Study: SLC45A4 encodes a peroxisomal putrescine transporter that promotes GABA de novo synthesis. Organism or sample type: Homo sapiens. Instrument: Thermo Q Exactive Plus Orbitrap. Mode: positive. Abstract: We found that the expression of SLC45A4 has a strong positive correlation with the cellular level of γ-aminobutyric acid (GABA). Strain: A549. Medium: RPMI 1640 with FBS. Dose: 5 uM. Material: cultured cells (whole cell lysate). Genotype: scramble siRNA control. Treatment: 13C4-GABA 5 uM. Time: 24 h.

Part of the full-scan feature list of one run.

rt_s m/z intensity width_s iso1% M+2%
404 564.908 1.3e5 8 - -
404 472.272 1.1e5 6 - -
404 903.908 1.0e5 2 - -
404 506.937 9.9e4 4 - -
404 711.945 9.6e4 3 - -
404 706.931 2.9e5 7 - -
404 263.984 2.7e5 14 - -
404 510.936 2.4e5 4 - -
404 602.947 1.3e5 7 - -
404 914.900 1.0e5 7 - -
404 616.899 8.8e4 3 - -
404 285.975 8.4e4 7 - -
405 486.289 2.7e5 6 - -
405 104.959 2.0e5 4 - -
405 580.956 1.4e5 5 - -
405 187.077 1.3e5 5 - -
405 559.921 8.3e4 3 - -
405 164.033 8.1e4 3 - -
405 615.910 2.4e5 5 56 -
405 646.910 2.0e5 6 - -
405 870.935 1.8e5 8 - -
405 362.956 1.8e5 13 - -
405 604.919 1.7e5 7 - -
405 668.892 1.5e5 7 - -
405 563.932 1.5e5 3 - -
405 627.890 1.2e5 5 - -
405 742.964 9.8e4 2 - -
405 390.935 9.7e4 7 - -
405 92.037 9.7e4 115 - -
405 790.912 8.4e4 4 - -
405 720.919 8.0e4 4 - -
405 710.887 7.5e4 5 - -
405 184.889 6.3e4 9 - -
405 696.956 2.5e5 7 - -
405 331.208 1.2e5 15 - -
405 327.349 1.2e5 26 - -
405 872.915 1.2e5 6 - -
405 520.918 1.1e5 5 - -
405 575.899 1.1e5 3 - -
405 534.897 1.0e5 4 - -
405 313.234 1.0e5 13 - -
405 730.892 8.9e4 4 - -
405 608.935 8.3e4 2 - -
406 413.265 1.7e5 13 - -
406 413.007 1.5e5 9 - -
406 874.895 1.2e5 4 - -
406 356.912 1.1e5 4 - -
406 511.926 1.0e5 4 - -
406 240.999 1.0e5 24 - -
406 393.297 1.0e5 10 - -
406 698.902 8.9e4 4 - -
406 204.967 7.7e4 7 - -
406 652.845 6.5e4 2 - -
406 586.889 1.9e5 6 - -
406 788.933 1.8e5 8 - -
406 723.925 1.1e5 3 - -
406 708.910 1.1e5 5 - -
406 490.940 1.1e5 5 - -
406 187.157 5.1e4 2 - -
406 400.902 2.0e5 6 - -
406 130.958 1.8e5 15 - -
406 522.923 1.7e5 6 - -
406 628.884 1.7e5 4 - -
406 482.905 1.5e5 6 - -
406 250.177 1.5e5 12 - -
406 481.915 1.3e5 7 - -
406 438.916 1.3e5 7 - -
406 495.010 1.0e5 6 - -
406 422.884 9.8e4 6 - -
406 670.943 8.1e4 2 - -
406 225.109 7.8e4 8 - -
406 420.969 7.4e4 4 - -
406 302.144 7.1e4 6 - -
406 762.981 6.7e4 2 - -
407 450.948 1.5e5 8 - -
407 546.882 1.2e5 5 - -
407 399.177 1.2e5 5 - -
407 648.890 9.4e4 5 - -
407 330.968 8.9e4 5 - -
407 348.977 8.0e4 6 - -
407 484.884 6.0e4 3 - -
407 532.951 2.7e5 8 - -
407 242.962 1.8e5 7 - -
407 438.942 1.7e5 6 - -
407 466.979 1.7e5 7 - -
407 323.002 1.4e5 9 - -
407 544.905 1.3e5 6 - -
407 239.088 1.0e5 14 - -
407 486.863 8.0e4 3 - -
407 368.950 7.9e4 5 - -
407 598.974 7.1e4 3 - -
407 526.882 6.6e4 3 - -
407 280.953 2.9e5 11 - -
407 331.003 2.6e5 11 - -
407 248.004 2.2e5 11 - -
407 412.011 2.2e5 9 - -
407 165.001 1.9e5 24 - -
407 281.951 1.1e5 13 - -
407 340.881 1.0e5 5 - -
407 504.887 1.0e5 5 - -
